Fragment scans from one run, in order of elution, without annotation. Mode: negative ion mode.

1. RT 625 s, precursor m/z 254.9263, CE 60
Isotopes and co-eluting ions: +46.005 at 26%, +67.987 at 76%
> 78.959,100
> 186.939,25

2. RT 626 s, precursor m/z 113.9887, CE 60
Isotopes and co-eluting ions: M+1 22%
> 68.996,100
> 69.999,93
> 113.989,5

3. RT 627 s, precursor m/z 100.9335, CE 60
> 100.934,100
> 83.931,18
> 98.932,1

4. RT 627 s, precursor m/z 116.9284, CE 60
> 116.929,100
> 99.926,90
> 100.926,3

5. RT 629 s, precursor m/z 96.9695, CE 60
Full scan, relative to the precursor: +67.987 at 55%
> 78.959,100
> 96.970,9

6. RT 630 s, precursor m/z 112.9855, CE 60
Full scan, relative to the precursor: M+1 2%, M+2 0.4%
> 68.996,100
> 112.986,3

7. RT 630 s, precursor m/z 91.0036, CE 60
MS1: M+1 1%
> 74.993,100
> 75.956,96
> 50.911,90

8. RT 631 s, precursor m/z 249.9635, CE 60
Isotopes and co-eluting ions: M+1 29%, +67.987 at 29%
> 68.996,100
> 113.989,48
> 112.986,44
> 69.999,33
> 154.974,25
> 155.977,23
> 60.987,22
> 58.991,7
> 78.959,4
> 61.988,2
> 76.902,2

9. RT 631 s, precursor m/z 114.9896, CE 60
> 68.996,100
> 97.931,14
> 99.926,6
> 69.999,3

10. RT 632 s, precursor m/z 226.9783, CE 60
> 68.996,100
> 78.959,91
> 130.984,53
> 136.932,40
> 102.989,39
> 112.986,28
> 158.979,24
> 164.927,18
> 180.922,16
> 86.994,14
> 114.989,5
> 70.999,4
> 62.964,2

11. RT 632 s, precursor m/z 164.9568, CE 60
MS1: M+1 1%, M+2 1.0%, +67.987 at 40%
> 78.959,100
> 96.970,51

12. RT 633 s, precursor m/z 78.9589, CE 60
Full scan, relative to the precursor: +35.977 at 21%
> 78.959,100
> 62.964,1

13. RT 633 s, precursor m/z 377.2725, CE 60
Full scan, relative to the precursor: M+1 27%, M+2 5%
> 68.996,100
> 96.960,91
> 112.986,67
> 78.959,66
> 90.987,40
> 69.964,39

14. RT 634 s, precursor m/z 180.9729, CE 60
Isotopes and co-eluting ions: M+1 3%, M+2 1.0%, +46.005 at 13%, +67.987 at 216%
> 68.996,100
> 112.986,45
> 86.986,21

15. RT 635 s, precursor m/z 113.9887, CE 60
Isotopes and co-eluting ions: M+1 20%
> 68.996,100
> 69.999,97
> 113.989,4

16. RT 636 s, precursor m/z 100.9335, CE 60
> 100.934,100
> 83.931,17

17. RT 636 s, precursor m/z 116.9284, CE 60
> 116.929,100
> 99.926,91
> 100.926,3

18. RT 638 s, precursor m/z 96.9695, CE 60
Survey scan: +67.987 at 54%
> 78.959,100
> 96.970,9

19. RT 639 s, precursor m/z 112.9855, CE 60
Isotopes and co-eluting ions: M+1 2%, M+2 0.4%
> 68.996,100
> 112.986,2

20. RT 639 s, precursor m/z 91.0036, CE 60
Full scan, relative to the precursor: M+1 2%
> 82.345,100
> 88.129,95
> 60.604,80
> 77.215,79

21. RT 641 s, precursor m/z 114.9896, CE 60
> 68.996,100
> 97.931,12
> 99.926,7
> 69.999,3

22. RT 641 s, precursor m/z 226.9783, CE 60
> 78.959,100
> 68.996,95
> 130.984,59
> 102.989,46
> 136.932,42
> 158.979,33
> 112.986,30
> 164.927,21
> 180.922,15
> 86.994,13
> 70.999,6
> 114.989,4
> 62.964,4
> 59.014,3
> 96.970,2

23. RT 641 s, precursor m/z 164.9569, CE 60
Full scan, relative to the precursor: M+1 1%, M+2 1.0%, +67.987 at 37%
> 78.959,100
> 96.970,51

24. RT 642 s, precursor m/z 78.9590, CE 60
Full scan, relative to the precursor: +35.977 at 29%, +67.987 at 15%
> 78.959,100
> 62.964,1

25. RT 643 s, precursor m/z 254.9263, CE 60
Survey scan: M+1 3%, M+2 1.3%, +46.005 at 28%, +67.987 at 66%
> 78.959,100
> 186.939,30
> 112.986,2

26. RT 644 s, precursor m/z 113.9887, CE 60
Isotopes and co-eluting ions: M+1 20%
> 68.996,100
> 69.999,95
> 113.989,4

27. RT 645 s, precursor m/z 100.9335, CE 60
> 100.934,100
> 83.931,19

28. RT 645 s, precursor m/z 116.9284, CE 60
> 116.929,100
> 99.926,87
> 100.926,4

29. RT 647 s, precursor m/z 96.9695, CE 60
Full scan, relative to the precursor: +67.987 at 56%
> 78.959,100
> 96.970,9

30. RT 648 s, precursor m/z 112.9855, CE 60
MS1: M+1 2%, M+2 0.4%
> 68.996,100
> 112.986,2

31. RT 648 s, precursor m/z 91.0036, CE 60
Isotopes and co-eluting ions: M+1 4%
> 82.641,100
> 84.035,93
> 78.347,92
> 53.246,85
> 73.812,82

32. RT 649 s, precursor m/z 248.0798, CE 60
> 184.002,100
> 79.957,100
> 248.080,62
> 68.996,38
> 112.986,38
> 78.959,16
> 108.022,11
> 154.974,9
> 223.077,8
> 176.993,8
> 60.987,7
> 155.989,7
> 171.984,7
> 180.923,7
> 191.009,4
> 148.053,4
> 58.991,4
> 80.965,3
> 74.959,3
> 78.963,2

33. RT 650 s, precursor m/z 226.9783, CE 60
> 78.959,100
> 68.996,76
> 130.984,56
> 102.989,46
> 136.932,36
> 112.986,25
> 158.979,23
> 164.927,20
> 86.994,14
> 180.922,14
> 70.999,8
> 62.964,5
> 114.989,4
> 96.970,3
> 132.980,2

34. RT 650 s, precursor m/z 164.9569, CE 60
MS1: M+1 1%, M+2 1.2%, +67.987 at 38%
> 78.959,100
> 96.970,53

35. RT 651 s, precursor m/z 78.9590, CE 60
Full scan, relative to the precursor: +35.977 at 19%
> 78.959,100
> 62.964,1

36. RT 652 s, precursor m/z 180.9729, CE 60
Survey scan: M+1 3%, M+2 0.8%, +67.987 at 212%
> 68.996,100
> 112.986,49
> 86.986,22

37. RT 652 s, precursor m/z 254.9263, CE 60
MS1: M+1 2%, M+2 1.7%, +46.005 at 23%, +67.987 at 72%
> 78.959,100
> 186.939,27
> 112.986,3

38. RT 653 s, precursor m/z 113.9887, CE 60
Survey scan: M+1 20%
> 68.996,100
> 69.999,95
> 113.989,5

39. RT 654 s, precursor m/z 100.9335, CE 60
> 100.934,100
> 83.931,18

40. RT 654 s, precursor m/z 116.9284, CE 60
> 116.929,100
> 99.926,92
> 100.926,5

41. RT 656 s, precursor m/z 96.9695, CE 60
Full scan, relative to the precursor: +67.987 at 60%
> 78.959,100
> 96.970,9

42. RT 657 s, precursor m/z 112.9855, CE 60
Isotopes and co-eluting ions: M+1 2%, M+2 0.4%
> 68.996,100
> 112.986,2

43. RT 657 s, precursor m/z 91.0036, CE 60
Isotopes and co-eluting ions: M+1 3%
> 64.777,100
> 74.398,93
> 55.040,85

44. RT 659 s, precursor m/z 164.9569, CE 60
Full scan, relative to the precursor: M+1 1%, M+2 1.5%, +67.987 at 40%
> 78.959,100
> 96.970,53

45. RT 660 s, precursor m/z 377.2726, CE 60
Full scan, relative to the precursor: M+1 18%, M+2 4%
> 68.996,100
> 78.959,40
> 104.954,33
> 279.946,32
> 112.986,29
> 174.796,28
> 95.018,28
> 96.960,26
> 94.904,26
> 153.803,26
> 184.053,25
> 174.955,23
> 73.885,22

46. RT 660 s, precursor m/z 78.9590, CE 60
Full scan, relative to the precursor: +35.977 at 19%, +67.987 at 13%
> 78.959,100
> 62.964,1

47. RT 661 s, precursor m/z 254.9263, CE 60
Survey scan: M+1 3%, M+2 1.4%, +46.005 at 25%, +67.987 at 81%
> 78.959,100
> 186.939,28

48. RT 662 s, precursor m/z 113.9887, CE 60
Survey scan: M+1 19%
> 68.996,100
> 69.999,96
> 113.989,4

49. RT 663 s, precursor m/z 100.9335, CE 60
> 100.934,100
> 83.931,17

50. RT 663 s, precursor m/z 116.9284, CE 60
> 116.929,100
> 99.926,89
> 100.926,6

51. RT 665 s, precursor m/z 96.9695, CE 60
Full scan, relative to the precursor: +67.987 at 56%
> 78.959,100
> 96.970,9

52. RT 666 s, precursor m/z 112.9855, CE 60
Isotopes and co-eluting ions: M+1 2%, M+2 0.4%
> 68.996,100
> 112.985,2

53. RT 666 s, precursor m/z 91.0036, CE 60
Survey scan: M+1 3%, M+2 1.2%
> 84.227,100
> 69.840,80

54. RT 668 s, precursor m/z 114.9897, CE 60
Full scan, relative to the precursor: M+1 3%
> 68.996,100
> 97.931,11
> 99.926,9
> 69.999,3
> 114.990,2

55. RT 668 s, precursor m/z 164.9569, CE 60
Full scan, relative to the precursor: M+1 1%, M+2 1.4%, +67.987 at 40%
> 78.959,100
> 96.970,50

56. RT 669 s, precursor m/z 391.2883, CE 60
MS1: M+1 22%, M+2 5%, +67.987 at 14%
> 78.959,100
> 186.939,48
> 254.927,30
> 112.985,6

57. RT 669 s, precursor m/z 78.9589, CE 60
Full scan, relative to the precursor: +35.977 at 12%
> 78.959,100
> 62.964,1

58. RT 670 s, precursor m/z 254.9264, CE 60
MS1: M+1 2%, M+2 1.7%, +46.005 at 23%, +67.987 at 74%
> 78.959,100
> 186.939,30
> 112.986,3

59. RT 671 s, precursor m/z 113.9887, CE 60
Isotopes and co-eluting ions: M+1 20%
> 68.996,100
> 69.999,96
> 113.989,4
> 97.931,3

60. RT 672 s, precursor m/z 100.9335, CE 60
> 100.934,100
> 83.931,17
> 73.030,1

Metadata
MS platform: Thermo Q Exactive Orbitrap
Preparation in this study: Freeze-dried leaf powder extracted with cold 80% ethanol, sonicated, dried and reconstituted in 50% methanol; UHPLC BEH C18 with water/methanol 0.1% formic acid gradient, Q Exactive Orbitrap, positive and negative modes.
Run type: pooled QC
Method: negative mode
This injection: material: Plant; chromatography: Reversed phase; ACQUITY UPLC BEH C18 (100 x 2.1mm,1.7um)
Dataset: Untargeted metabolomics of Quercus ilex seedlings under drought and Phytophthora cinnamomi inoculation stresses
